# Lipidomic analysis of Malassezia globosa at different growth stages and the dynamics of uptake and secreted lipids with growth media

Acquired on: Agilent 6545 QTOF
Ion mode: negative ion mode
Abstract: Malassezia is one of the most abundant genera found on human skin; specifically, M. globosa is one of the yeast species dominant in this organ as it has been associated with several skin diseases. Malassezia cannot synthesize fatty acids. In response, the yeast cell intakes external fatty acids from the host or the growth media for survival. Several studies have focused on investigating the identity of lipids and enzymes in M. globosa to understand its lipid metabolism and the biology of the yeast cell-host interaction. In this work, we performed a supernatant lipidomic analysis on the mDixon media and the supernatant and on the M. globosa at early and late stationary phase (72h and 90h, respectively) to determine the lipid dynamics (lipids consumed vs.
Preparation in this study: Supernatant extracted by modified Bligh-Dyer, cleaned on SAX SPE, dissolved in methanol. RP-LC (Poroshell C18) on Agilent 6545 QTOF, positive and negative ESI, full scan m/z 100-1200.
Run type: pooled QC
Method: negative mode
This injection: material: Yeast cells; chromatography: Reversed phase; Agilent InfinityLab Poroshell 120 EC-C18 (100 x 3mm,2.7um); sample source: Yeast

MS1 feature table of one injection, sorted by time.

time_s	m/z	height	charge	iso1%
541	160.010	1.3e3	-	-
541	128.002	1.2e3	-	-
541	146.012	1.5e3	-	-
541	743.141	1.2e3	1	50
542	156.014	1.4e3	-	-
542	173.011	1.4e3	-	-
542	177.017	1.1e3	-	-
543	125.900	1.3e3	-	-
543	231.012	1.1e3	-	-
543	149.004	1.1e3	-	-
543	206.014	1.0e3	-	-
544	177.002	1.1e3	-	-
544	525.453	1.0e3	-	-
545	174.024	1.5e3	-	-
545	219.029	1.5e3	-	-
546	161.004	1.1e3	-	-
546	182.989	1.7e3	-	-
546	311.297	1.5e3	-	-
547	248.025	1.9e3	-	-
548	159.022	1.2e3	-	-
548	245.030	1.2e3	-	-
549	190.020	1.6e3	-	-
549	737.182	1.2e3	-	-
549	176.020	1.1e3	-	-
549	485.327	1.1e3	-	-
550	119.025	1.1e3	-	-
551	220.028	1.1e3	-	-
551	235.023	1.3e3	-	-
552	123.902	2.3e3	-	-
552	230.014	1.1e3	-	-
554	112.007	1.4e3	-	-
554	132.013	1.6e3	-	-
555	187.004	2.5e3	-	-
556	782.175	2.0e3	-	-
557	103.002	1.5e3	-	-
557	713.184	1.1e3	-	-
557	810.187	1.5e3	-	-
557	714.183	1.3e3	1	59
557	104.021	1.1e3	-	-
557	529.320	1.0e3	-	-
557	132.923	1.3e3	-	-
558	811.184	2.4e3	1	73
558	429.286	1.8e3	-	-
558	172.831	1.3e3	-	-
558	247.025	1.6e3	-	-
561	669.512	2.3e3	-	-
561	161.004	1.5e3	-	-
562	293.179	1.4e3	-	-
563	670.516	1.3e3	-	-
565	128.999	1.1e3	-	-
566	698.537	1.0e3	1	41
566	177.016	1.2e3	-	-
567	112.007	1.5e3	-	-
567	159.022	1.2e3	-	-
568	721.170	1.1e3	-	-
568	459.327	1.3e3	-	-
569	172.831	1.4e3	-	-
569	493.372	1.1e3	-	-
569	160.012	1.0e3	-	-
569	220.028	1.0e3	-	-
571	249.021	2.0e3	-	-
572	104.997	1.7e3	-	-
572	564.346	2.6e3	-	-
572	565.350	1.7e3	-	-
572	177.001	1.1e3	-	-
573	148.007	1.1e3	-	-
573	202.998	1.2e3	-	-
574	128.999	1.5e3	-	-
574	693.157	1.4e3	1	71
576	125.899	1.6e3	-	-
577	115.921	1.7e3	-	-
578	113.003	1.8e3	-	-
580	149.008	1.3e3	-	-
580	783.185	1.1e3	-	-
580	870.190	2.3e3	-	-
581	899.200	2.8e3	1	85
581	829.196	1.5e3	1	83
581	943.206	1.3e3	1	60
581	166.042	1.2e3	-	-
581	914.196	1.2e3	-	-
581	915.197	1.9e3	1	72
581	898.202	1.6e3	-	-
581	803.198	1.3e3	-	-
581	221.009	1.2e3	-	-
581	313.080	1.8e3	-	-
582	161.004	1.1e3	-	-
587	247.025	1.3e3	-	-
587	191.016	1.5e3	-	-
591	218.928	1.3e3	-	-
592	489.315	1.1e3	-	-
593	103.001	2.3e3	-	-
593	139.006	1.3e3	-	-
594	255.234	1.1e3	-	-
594	231.011	1.0e3	-	-
595	112.007	1.4e3	-	-
595	220.027	1.4e3	-	-
595	429.288	1.1e3	-	-
595	754.526	2.6e3	1	47
595	730.545	1.7e3	1	50
595	772.537	1.5e3	1	58
